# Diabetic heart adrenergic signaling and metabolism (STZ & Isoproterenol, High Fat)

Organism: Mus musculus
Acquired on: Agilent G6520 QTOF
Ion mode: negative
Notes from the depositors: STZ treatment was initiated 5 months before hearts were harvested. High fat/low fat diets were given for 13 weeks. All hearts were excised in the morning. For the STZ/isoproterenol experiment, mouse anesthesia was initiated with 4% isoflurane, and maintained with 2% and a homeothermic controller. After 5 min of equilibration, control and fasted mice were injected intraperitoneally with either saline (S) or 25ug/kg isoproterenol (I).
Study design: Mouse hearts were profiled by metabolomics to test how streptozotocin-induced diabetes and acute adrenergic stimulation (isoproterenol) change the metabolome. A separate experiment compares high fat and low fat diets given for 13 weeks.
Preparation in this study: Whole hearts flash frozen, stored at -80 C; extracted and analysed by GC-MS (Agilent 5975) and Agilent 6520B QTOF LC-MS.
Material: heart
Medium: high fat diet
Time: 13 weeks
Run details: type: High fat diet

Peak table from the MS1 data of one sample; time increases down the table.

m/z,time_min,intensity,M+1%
336.009,11.07,8.6e2,-
1112.625,11.07,8.6e2,72
303.065,11.07,8.4e2,-
256.071,11.09,2.4e3,-
164.975,11.09,1.1e3,-
198.957,11.09,1.1e3,-
632.242,11.09,1.1e3,-
300.033,11.10,1.1e3,-
217.113,11.12,1.5e3,-
665.206,11.12,9.2e2,-
516.148,11.12,8.2e2,-
238.880,11.15,1.5e3,-
181.004,11.15,1.1e3,-
864.556,11.17,1.3e3,-
405.147,11.19,1.5e3,-
763.497,11.22,4.7e3,-
896.576,11.22,9.5e2,-
819.568,11.22,8.3e2,-
185.990,11.24,3.2e3,-
190.007,11.24,1.1e3,-
187.988,11.25,1.1e3,-
207.972,11.27,1.9e3,-
865.561,11.27,8.6e2,52
111.015,11.29,1.3e3,-
152.993,11.29,1.1e3,-
844.539,11.29,8.6e2,-
807.976,11.34,1.8e3,-
468.097,11.35,2.9e3,-
176.980,11.35,1.6e3,-
709.927,11.35,1.4e3,-
405.150,11.35,1.2e3,-
856.496,11.37,2.7e3,-
450.086,11.37,1.8e3,-
747.486,11.37,9.7e2,-
322.073,11.40,1.2e3,-
857.499,11.42,1.7e3,-
307.107,11.42,1.5e3,-
452.087,11.42,1.4e3,33
421.218,11.42,1.3e3,-
519.101,11.44,1.4e3,46
178.055,11.44,1.3e3,-
134.892,11.47,2.2e3,-
635.197,11.47,1.3e3,-
284.260,11.47,9.6e2,-
914.455,11.47,8.6e2,-
232.918,11.47,8.3e2,-
195.082,11.49,2.3e3,-
895.577,11.50,2.5e3,-
136.889,11.50,9.3e2,-
409.073,11.52,1.1e3,-
195.807,11.52,1.1e3,-
159.075,11.52,9.9e2,-
146.044,11.54,3.0e3,-
231.059,11.54,2.5e3,-
844.534,11.54,1.0e3,-
174.102,11.55,1.5e3,-
233.053,11.55,1.4e3,-
790.520,11.55,1.1e3,-
253.037,11.55,8.9e2,-
156.073,11.55,8.7e2,-
280.231,11.57,2.0e3,-
764.500,11.57,1.6e3,-
325.024,11.57,1.1e3,-
103.038,11.59,4.0e3,11
303.226,11.59,8.1e2,-
247.040,11.60,1.7e3,-
820.455,11.60,8.6e2,-
232.922,11.62,1.0e3,-
656.561,11.64,8.4e2,37
136.931,11.64,8.2e2,-
147.063,11.65,4.6e3,11
635.197,11.65,1.3e3,-
203.064,11.65,1.2e3,-
421.221,11.65,1.2e3,-
345.085,11.65,1.0e3,-
274.048,11.65,9.1e2,-
247.038,11.67,1.7e3,-
230.005,11.67,9.3e2,-
187.067,11.68,1.5e3,-
197.804,11.68,1.5e3,-
189.084,11.72,2.1e3,-
248.969,11.72,1.0e3,-
872.491,11.78,9.1e2,-
105.017,11.78,8.9e2,-
198.891,11.80,9.5e2,-
230.962,11.80,9.4e2,-
150.016,11.80,9.0e2,-
230.146,11.82,1.1e3,-
283.054,11.83,1.1e3,-
208.980,11.85,1.9e3,-
188.977,11.87,2.5e3,-
325.030,11.87,1.4e3,-
262.870,11.87,9.8e2,-
284.262,11.87,8.9e2,-
174.099,11.87,8.8e2,-
837.518,11.88,1.1e3,-
262.874,11.88,8.8e2,-
211.062,11.88,8.1e2,-
110.070,11.90,9.9e2,-
176.980,11.93,1.0e3,-
325.023,11.95,8.2e2,-
391.063,11.97,1.1e3,-
172.954,11.98,2.7e3,-
247.038,12.02,1.4e3,-
253.212,12.02,9.1e2,-
336.803,12.03,9.5e2,-
334.808,12.03,8.7e2,-
262.867,12.07,1.1e3,-
211.060,12.07,8.9e2,-
252.060,12.10,2.4e3,-
214.865,12.10,1.2e3,-
354.773,12.10,8.6e2,-
959.957,12.15,1.4e3,-
212.869,12.15,1.3e3,-
176.042,12.15,8.8e2,-
637.198,12.15,8.3e2,-
249.030,12.15,8.3e2,-
352.775,12.17,1.3e3,-
270.836,12.17,8.2e2,-
310.786,12.18,1.2e3,-
228.845,12.18,1.0e3,-
336.805,12.18,9.5e2,-
204.909,12.20,3.3e3,-
443.123,12.20,1.6e3,-
405.153,12.20,1.0e3,-
873.473,12.22,1.3e3,-
334.814,12.22,8.6e2,-
280.837,12.23,9.2e2,-
239.000,12.25,1.3e3,-
75.008,12.25,9.7e2,-
246.908,12.25,8.6e2,-
278.051,12.27,2.2e3,-
89.023,12.27,1.1e3,-
117.013,12.27,9.2e2,-
293.045,12.27,8.2e2,-
233.042,12.28,2.1e3,-
203.098,12.28,1.6e3,-
192.981,12.28,1.4e3,-
208.958,12.28,1.2e3,-
228.947,12.28,9.5e2,-
309.016,12.28,9.2e2,-
380.081,12.30,1.4e3,-
216.094,12.33,1.4e3,-
212.871,12.33,1.1e3,-
416.751,12.33,1.0e3,-
155.043,12.36,2.2e3,-
188.902,12.36,1.6e3,-
134.932,12.36,8.8e2,-
335.074,12.36,8.4e2,-
180.947,12.38,1.3e3,-
862.519,12.40,1.4e3,-
370.743,12.40,1.2e3,-
635.197,12.40,1.1e3,-
345.082,12.40,8.8e2,-
354.772,12.40,8.4e2,-
437.068,12.41,1.1e3,-
282.995,12.43,2.1e3,-
288.798,12.43,1.3e3,-
267.024,12.43,1.0e3,-
790.520,12.43,9.6e2,-
318.969,12.43,9.0e2,-
318.853,12.43,8.7e2,-
171.004,12.45,1.7e3,-
152.993,12.45,1.2e3,-
221.024,12.45,1.1e3,-
304.769,12.45,1.1e3,-
112.894,12.45,1.0e3,-
320.955,12.45,9.4e2,-
165.038,12.45,8.3e2,-
378.097,12.46,2.1e3,-
443.125,12.46,1.8e3,-
243.073,12.46,1.1e3,-
214.869,12.46,8.7e2,-
871.556,12.46,8.6e2,-
442.679,12.48,9.7e2,-
302.776,12.48,8.7e2,-
243.070,12.50,1.3e3,-
201.060,12.50,1.1e3,-
219.026,12.51,2.3e3,-
167.077,12.51,8.4e2,-
506.661,12.53,9.1e2,-
793.544,12.53,9.1e2,-
132.936,12.55,3.3e3,-
205.074,12.55,1.4e3,-
203.054,12.55,1.3e3,-
110.897,12.56,4.2e3,-
441.125,12.56,3.9e3,-
230.839,12.56,1.6e3,-
354.775,12.56,8.3e2,-
185.086,12.56,8.2e2,-
166.014,12.58,3.3e3,-
278.843,12.58,2.2e3,-
192.953,12.58,1.3e3,-
334.817,12.58,1.2e3,-
359.984,12.58,9.4e2,-
489.261,12.58,9.0e2,-
470.247,12.58,8.2e2,-
363.067,12.60,1.7e3,-
214.868,12.60,1.2e3,-
324.009,12.60,1.1e3,-
